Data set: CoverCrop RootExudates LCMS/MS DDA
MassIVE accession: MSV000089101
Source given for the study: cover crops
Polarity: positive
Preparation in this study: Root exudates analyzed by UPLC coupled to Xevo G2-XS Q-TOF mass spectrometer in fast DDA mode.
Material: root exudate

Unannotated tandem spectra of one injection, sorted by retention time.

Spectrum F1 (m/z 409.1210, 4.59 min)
(391.2115 80)
(373.2114 44)
(370.7374 57)
(365.1981 53)
(311.1319 306)
(296.1592 86)
(294.0724 47)
(292.1105 42)
(289.1185 66)
(270.0788 44)
(263.1441 52)
(261.1318 1000)
(237.0887 49)
(236.1385 101)
(236.0728 59)
(225.1196 42)
(196.1745 55)
(193.1161 71)
(193.0577 71)
(154.0639 162)
(151.0480 48)
(144.1065 43)

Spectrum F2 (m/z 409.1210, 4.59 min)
(392.1282 50)
(391.1766 53)
(369.1129 45)
(368.2162 52)
(311.1216 268)
(296.1617 207)
(270.0744 59)
(262.1302 57)
(261.1325 1000)
(236.1414 280)
(225.2025 48)
(220.0610 71)
(210.1518 40)
(203.0441 40)
(202.0699 49)
(197.0495 59)
(154.0626 54)
(151.0479 49)
(149.0388 61)
(121.1024 44)

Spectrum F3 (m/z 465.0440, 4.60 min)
(447.0776 106)
(394.0788 97)
(394.0577 52)
(393.0644 1000)
(379.1015 59)
(376.0549 42)
(375.0536 196)
(361.1012 65)
(361.0854 46)
(360.0976 115)
(360.0854 376)
(360.0211 44)
(359.0758 715)
(331.0766 42)
(327.0486 69)
(265.1138 112)
(232.1427 53)
(184.0721 40)
(167.0343 41)
(151.0423 51)
(137.0581 50)

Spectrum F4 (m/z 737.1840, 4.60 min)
(737.1904 80)
(641.3352 42)
(629.1770 41)
(460.1939 46)
(433.1368 51)
(397.1393 80)
(395.0959 79)
(288.0565 193)
(287.0572 1000)
(278.2389 45)
(271.0839 63)
(187.0634 42)
(169.0570 57)
(145.0500 115)
(127.0399 362)
(109.0304 122)
(89.0621 54)

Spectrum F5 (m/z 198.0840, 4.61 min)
(183.1027 55)
(182.0991 350)
(181.0947 70)
(172.1525 51)
(172.0747 59)
(169.0925 59)
(169.0819 51)
(168.0790 68)
(156.0922 47)
(156.0778 98)
(154.0663 153)
(153.0667 57)
(150.0320 47)
(135.0801 45)
(128.0638 64)
(127.0762 45)
(127.0512 53)
(121.0692 45)
(120.9528 49)
(116.9816 210)
(116.0354 518)
(116.0298 219)
(113.0166 76)
(111.0829 55)
(99.0095 1000)
(98.0208 79)
(94.9710 51)
(93.0738 45)
(88.9884 42)
(83.0919 70)
(81.9627 53)
(80.9974 45)
(74.0960 47)
(72.9894 91)
(68.0573 96)
(53.0011 42)

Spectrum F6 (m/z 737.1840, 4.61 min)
(605.0587 91)
(596.3030 40)
(289.0945 46)
(288.0606 78)
(287.0572 1000)
(271.0785 109)
(205.0722 65)
(187.0640 45)
(145.0493 119)
(127.0408 401)

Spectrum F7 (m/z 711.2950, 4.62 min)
(711.2897 380)
(705.6866 420)
(702.8625 380)
(694.5074 615)
(694.4667 678)
(693.5124 760)
(693.4923 1000)
(675.2469 583)
(614.1345 339)
(590.2114 475)
(581.3857 515)
(580.3958 488)
(510.2589 475)
(503.2738 339)
(497.2276 773)
(471.3548 556)
(467.3289 407)
(454.3327 881)
(453.3538 719)
(387.1933 353)
(369.1207 448)
(361.0233 448)
(339.2838 420)
(329.1424 353)
(324.1111 393)
(322.2060 339)
(271.0761 366)
(265.0804 366)
(256.1707 610)
(246.1157 488)
(213.0959 366)
(190.0151 353)
(143.1389 407)
(110.0688 637)

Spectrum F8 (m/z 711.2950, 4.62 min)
(700.9326 688)
(699.8148 375)
(694.4895 550)
(682.8890 362)
(665.3235 488)
(661.8448 838)
(660.2889 350)
(601.7317 350)
(595.9791 412)
(580.3852 462)
(568.4092 450)
(567.4056 1000)
(562.4092 738)
(561.2618 388)
(557.3052 388)
(552.5173 450)
(535.1426 462)
(510.6581 425)
(498.1609 388)
(479.3748 525)
(466.7132 412)
(454.3268 975)
(450.3047 500)
(443.0957 375)
(423.1101 350)
(419.0581 350)
(414.1337 462)
(376.9685 488)
(357.1355 375)
(337.2280 587)
(315.1401 375)
(297.1877 488)
(264.0315 550)
(228.1691 762)
(215.1357 788)
(213.1570 388)

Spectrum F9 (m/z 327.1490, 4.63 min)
(311.0555 708)
(310.0705 60)
(310.0308 83)
(281.2375 1000)
(281.2250 374)
(280.2273 145)
(268.0394 111)
(267.0293 60)
(263.2216 83)
(240.1421 83)
(228.1085 72)
(227.1742 77)
(225.1031 91)
(221.0601 70)
(211.9372 64)
(211.0078 147)
(210.1551 70)
(204.9898 81)
(204.9762 79)
(200.0752 215)
(184.1720 99)
(181.1413 79)
(176.0859 113)
(167.0109 185)
(160.9921 96)
(157.0936 117)
(154.0263 68)
(142.1232 657)
(131.0991 91)
(125.0575 85)
(121.0303 89)
(118.0917 79)
(112.1147 83)
(110.0996 83)
(100.1105 77)
(97.0685 60)

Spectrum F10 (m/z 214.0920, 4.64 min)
(214.0892 222)
(197.0953 107)
(187.0947 219)
(186.1166 154)
(186.1002 793)
(186.0894 1000)
(185.0585 75)
(182.1219 104)
(173.1091 78)
(172.0743 78)
(170.0647 78)
(168.0863 138)
(161.0908 88)
(160.0421 78)
(159.1234 132)
(159.0878 239)
(158.1077 159)
(158.0969 325)
(157.0887 295)
(147.0440 75)
(144.0840 308)
(133.0769 220)
(131.9781 151)
(131.9712 295)
(131.0746 146)
(129.0726 235)
(128.0660 144)
(128.0593 98)
(115.0545 82)
(108.0472 145)
(105.9549 75)
(100.0091 138)
(92.0526 78)
(83.0494 107)
(79.0518 91)
(68.9675 75)

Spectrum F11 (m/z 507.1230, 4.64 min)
(490.1266 173)
(489.1315 71)
(478.1163 98)
(437.1158 44)
(436.1058 50)
(392.0480 42)
(391.0573 67)
(391.0451 181)
(361.0912 386)
(360.0858 132)
(360.0729 166)
(360.0292 92)
(359.0774 1000)
(359.0354 122)
(359.0240 214)
(331.0955 65)
(251.0037 165)
(149.0776 77)
(147.0649 126)
(147.0533 69)
(112.1103 44)
(77.0064 42)

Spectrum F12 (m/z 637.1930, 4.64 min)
(620.2052 43)
(619.1981 216)
(508.1656 45)
(508.1461 151)
(507.1439 1000)
(490.1202 68)
(478.1272 42)
(391.0504 91)
(359.0775 62)

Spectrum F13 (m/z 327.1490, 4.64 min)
(311.0664 149)
(311.0542 532)
(309.1715 191)
(285.9868 144)
(281.2469 185)
(281.2288 619)
(268.0337 99)
(246.0811 105)
(246.0710 122)
(240.1284 80)
(233.0347 113)
(228.1458 86)
(227.1804 91)
(227.1525 75)
(225.1179 168)
(215.0729 77)
(211.0017 75)
(210.1438 77)
(204.9818 86)
(200.0703 108)
(174.0365 124)
(163.0403 113)
(160.1163 75)
(155.0465 75)
(151.1238 133)
(151.0676 105)
(151.0385 116)
(149.0255 124)
(142.1228 1000)
(139.0156 232)
(134.0454 110)
(131.0876 88)
(127.0538 108)
(126.1254 177)
(120.0812 80)
(107.0837 146)

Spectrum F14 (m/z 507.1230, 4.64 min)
(491.1240 59)
(490.3048 60)
(490.2846 64)
(490.1084 60)
(489.1448 78)
(479.1166 89)
(478.1157 79)
(472.1913 49)
(463.3279 88)
(445.2319 81)
(436.1117 111)
(436.0977 49)
(393.0769 59)
(393.0591 144)
(392.0559 73)
(391.0584 91)
(391.0431 120)
(370.2686 51)
(362.0991 53)
(361.1033 142)
(361.0874 232)
(360.0823 232)
(360.0331 171)
(359.0780 1000)
(359.0256 238)
(327.0598 70)
(316.0854 53)
(299.0507 49)
(251.0059 128)
(250.9976 148)
(174.1494 70)
(161.0723 44)
(149.0794 55)
(147.0585 167)
(137.0283 57)
(118.0409 111)

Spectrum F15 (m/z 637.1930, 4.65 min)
(619.2032 223)
(508.1715 51)
(508.1492 290)
(507.1441 1000)
(490.1153 72)
(391.0515 67)
(359.0808 90)

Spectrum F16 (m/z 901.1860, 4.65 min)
(901.1861 1000)
(889.4268 14)
(885.0895 15)
(884.7982 18)
(884.4728 19)
(838.9341 19)
(813.4818 16)
(776.1553 52)
(765.8934 15)
(753.1177 25)
(740.5156 23)
(723.2264 30)
(708.1177 14)
(697.1077 14)
(689.7738 17)
(672.3300 14)
(670.8622 15)
(656.0951 15)
(655.1140 34)
(655.0880 24)
(616.1415 18)
(613.0837 23)
(571.0896 47)
(571.0667 36)
(562.6472 20)
(561.3635 37)
(499.0253 24)
(439.0583 16)
(420.0511 19)
(399.1745 18)
(382.1317 21)
(362.2017 14)
(327.0452 14)
(287.0459 23)
(244.1349 14)
(109.0374 14)

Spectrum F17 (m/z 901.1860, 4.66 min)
(901.1821 1000)
(892.4237 73)
(891.9413 36)
(884.7356 24)
(875.3706 37)
(858.8906 24)
(839.8969 33)
(775.1707 54)
(772.1013 24)
(768.3162 31)
(757.0490 42)
(705.3926 31)
(691.1236 43)
(656.1029 49)
(655.0978 59)
(651.8451 30)
(644.8784 23)
(637.1637 29)
(632.0958 24)
(615.1352 28)
(614.1091 23)
(613.0988 28)
(613.0745 79)
(612.0137 54)
(595.1476 27)
(529.0679 39)
(497.2070 28)
(488.7699 25)
(487.0635 26)
(464.4875 24)
(389.2761 25)
(343.1648 24)
(336.1214 27)
(333.1787 24)
(265.1096 40)
(151.0417 22)

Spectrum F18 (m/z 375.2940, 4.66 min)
(358.1397 93)
(318.1811 68)
(293.1588 45)
(285.1074 49)
(276.1113 48)
(268.2368 49)
(257.2352 130)
(257.2234 62)
(256.2291 1000)
(256.2053 60)
(245.0861 53)
(238.2290 44)
(238.2160 218)
(234.9675 45)
(214.1129 82)
(203.9554 50)
(190.0113 77)
(130.0590 41)
(113.9743 110)
(98.1001 47)
(97.1070 40)

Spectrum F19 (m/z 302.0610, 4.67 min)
(284.1533 41)
(275.0623 56)
(268.2055 52)
(263.0248 47)
(239.0890 42)
(220.1421 49)
(204.9834 582)
(184.0870 56)
(167.9984 119)
(167.9909 61)
(161.0667 96)
(161.0381 334)
(160.9922 288)
(149.0314 99)
(149.0215 208)
(132.0145 686)
(123.0105 742)
(122.1099 52)
(115.0061 184)
(93.9889 1000)
(79.9916 44)

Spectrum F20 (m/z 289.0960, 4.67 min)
(282.0996 90)
(272.2068 125)
(271.0879 125)
(244.1663 114)
(243.0739 96)
(231.0871 948)
(228.0979 90)
(213.0739 274)
(208.0694 120)
(207.0570 155)
(190.1070 90)
(189.0552 292)
(186.1342 172)
(175.0753 90)
(173.0417 335)
(172.1108 90)
(167.0899 137)
(167.0547 85)
(162.1273 178)
(161.0401 160)
(156.0285 82)
(155.0340 1000)
(150.0882 431)
(149.0236 96)
(147.1131 90)
(143.0895 102)
(134.0365 201)
(125.0614 178)
(122.0949 85)
(112.0011 117)
(107.0853 93)
(105.0652 137)
(103.0184 152)
(94.0460 87)
(83.0681 362)
(65.0410 117)

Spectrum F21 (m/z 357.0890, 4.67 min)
(330.1253 95)
(330.1026 155)
(330.0872 82)
(329.0928 104)
(315.0744 144)
(313.0724 973)
(298.0767 136)
(298.0512 171)
(285.0756 1000)
(277.1344 71)
(270.0843 149)
(269.0945 96)
(263.1360 98)
(257.1454 115)
(257.0859 80)
(256.1326 121)
(254.0599 75)
(253.1153 135)
(245.0682 86)
(242.1109 78)
(241.0800 75)
(238.0524 91)
(233.1235 89)
(225.1222 73)
(218.0909 76)
(214.0623 106)
(207.0659 82)
(191.0538 71)
(171.1178 75)
(167.0338 213)
(147.1141 69)
(145.0405 174)
(143.1089 96)
(134.0612 95)
(116.1118 89)
(107.0892 73)

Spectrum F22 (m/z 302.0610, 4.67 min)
(256.1009 41)
(220.1288 73)
(214.1460 109)
(204.9820 559)
(187.1093 70)
(182.1640 48)
(179.0720 41)
(175.1127 40)
(167.9983 121)
(161.0438 57)
(161.0343 203)
(160.9925 222)
(160.1180 50)
(160.0825 55)
(149.0320 78)
(149.0206 151)
(137.0583 49)
(132.0240 162)
(132.0146 490)
(123.0099 617)
(117.0003 98)
(115.0063 88)
(114.1194 55)
(111.0910 53)
(111.0440 62)
(93.9890 1000)
(92.0267 44)
(90.0943 40)
(87.0349 79)
(59.0490 44)

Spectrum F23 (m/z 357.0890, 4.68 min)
(339.2244 158)
(330.1012 834)
(324.1398 111)
(317.1447 109)
(315.0620 177)
(313.0890 143)
(313.0703 1000)
(311.1868 154)
(311.1773 112)
(301.0570 224)
(298.0695 253)
(298.0391 149)
(285.0847 283)
(285.0738 768)
(273.0952 133)
(271.0723 109)
(270.0675 125)
(259.1766 133)
(257.0755 327)
(256.1474 105)
(256.1358 109)
(250.1379 111)
(241.0882 149)
(239.0515 179)
(228.1028 209)
(213.0735 103)
(205.0948 177)
(201.0949 106)
(191.0775 114)
(167.0436 141)
(167.0335 277)
(164.0715 144)
(134.0570 144)
(127.0705 125)
(121.0336 121)
(98.9761 138)

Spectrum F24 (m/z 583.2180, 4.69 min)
(566.3127 50)
(562.3812 52)
(548.2369 103)
(540.4487 71)
(524.2664 60)
(477.1455 71)
(431.1407 143)
(423.7396 48)
(421.1426 61)
(415.2387 81)
(380.1250 76)
(363.1475 81)
(338.1387 45)
(337.1667 48)
(329.1274 48)
(319.0252 103)
(311.1812 90)
(309.0876 53)
(306.1085 190)
(305.0987 1000)
(291.0791 45)
(285.1845 53)
(272.0217 77)
(257.0815 71)
(250.1316 48)
(249.1244 63)
(247.0559 48)
(220.9572 77)
(215.0541 45)
(209.0844 69)
(200.1772 48)
(184.0755 115)
(165.0727 47)
(143.1126 45)
(120.0825 43)
(86.1020 55)

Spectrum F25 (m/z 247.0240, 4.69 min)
(217.0454 55)
(211.0304 43)
(200.0361 127)
(199.0451 300)
(199.0308 1000)
(166.0709 42)
(165.1054 75)
(165.0670 169)
(164.0688 60)
(145.1032 46)
(133.0732 54)
(128.0630 54)
(121.0851 127)
(120.0814 313)
(117.0740 69)
(109.0657 61)
(107.0185 57)
(105.0727 74)
(98.0675 48)

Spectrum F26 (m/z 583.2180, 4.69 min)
(565.3848 49)
(509.1644 147)
(504.0980 42)
(457.9224 290)
(431.1272 52)
(414.1010 51)
(405.1154 88)
(400.1095 45)
(354.1382 62)
(348.0951 147)
(342.1541 45)
(331.0753 48)
(324.1543 41)
(306.1096 87)
(306.0965 74)
(305.1039 1000)
(302.0894 78)
(295.0696 45)
(292.1593 42)
(285.1068 71)
(279.1098 56)
(278.1390 51)
(277.1213 55)
(277.1128 84)
(276.1255 59)
(263.1478 45)
(259.0391 66)
(245.0877 45)
(245.0745 49)
(241.1393 41)
(198.1259 168)
(193.0863 49)
(184.0702 45)
(164.0450 41)
(162.0191 78)
(119.0944 140)

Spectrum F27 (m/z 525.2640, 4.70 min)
(517.8886 875)
(507.2422 910)
(491.1728 589)
(472.1716 875)
(468.7215 536)
(468.0314 482)
(458.6945 839)
(444.1708 500)
(415.6625 500)
(407.1616 1000)
(395.6797 928)
(391.2363 518)
(361.0426 464)
(339.0673 536)
(327.0605 536)
(322.2461 661)
(320.1611 500)
(308.1926 750)
(298.1327 857)
(291.0854 768)
(283.7602 536)
(280.1593 946)
(267.1223 464)
(265.1176 696)
(257.1448 714)
(241.0294 661)
(234.1562 875)
(210.1465 500)
(203.0805 607)
(196.1441 571)
(173.0972 464)
(167.0730 607)
(155.1289 518)
(151.0395 786)
(149.0333 571)
(143.0764 786)

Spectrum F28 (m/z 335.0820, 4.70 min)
(328.7764 105)
(318.2441 226)
(317.2188 109)
(317.1863 170)
(292.1346 170)
(291.1646 162)
(277.1539 238)
(254.0858 154)
(253.0789 105)
(249.1150 109)
(246.1869 170)
(245.0911 327)
(238.1149 113)
(232.2052 105)
(222.0600 109)
(216.1479 331)
(215.0587 548)
(215.0495 1000)
(187.1313 125)
(166.0820 263)
(164.0747 174)
(151.0010 121)
(147.0564 158)
(144.9754 125)
(142.0843 109)
(139.0671 182)
(133.1053 158)
(129.0647 125)
(123.0850 158)
(121.0638 182)
(121.0438 190)
(114.0943 141)
(113.1122 133)
(103.0574 113)
(103.0481 109)
(86.0982 137)

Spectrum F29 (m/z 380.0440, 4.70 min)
(363.1791 56)
(302.0745 42)
(301.0700 1000)
(286.0519 170)
(286.0397 45)
(269.1519 49)
(269.0590 53)
(269.0479 104)
(263.0335 58)
(241.0511 63)
(234.1087 60)
(229.0812 41)
(207.0669 112)
(165.0847 42)
(160.9967 68)
(157.0537 102)
(149.0322 222)
(149.0240 422)
(149.0149 84)

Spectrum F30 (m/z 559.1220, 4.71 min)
(541.3581 156)
(523.2867 109)
(516.1054 141)
(514.2750 120)
(514.2379 163)
(513.1488 105)
(497.3259 109)
(485.1057 170)
(412.2794 149)
(410.0808 130)
(391.1446 156)
(385.2451 120)
(384.3013 105)
(384.2762 1000)
(384.2526 120)
(377.1477 199)
(337.0944 348)
(333.2330 159)
(320.1000 163)
(319.0938 170)
(306.1095 105)
(304.0695 120)
(297.1072 145)
(295.0506 116)
(292.2347 120)
(289.1191 105)
(288.0701 120)
(275.1095 120)
(269.0487 149)
(263.0550 326)
(249.1910 127)
(242.2301 109)
(233.9805 163)
(133.1107 156)
(133.0905 141)
(97.0369 127)
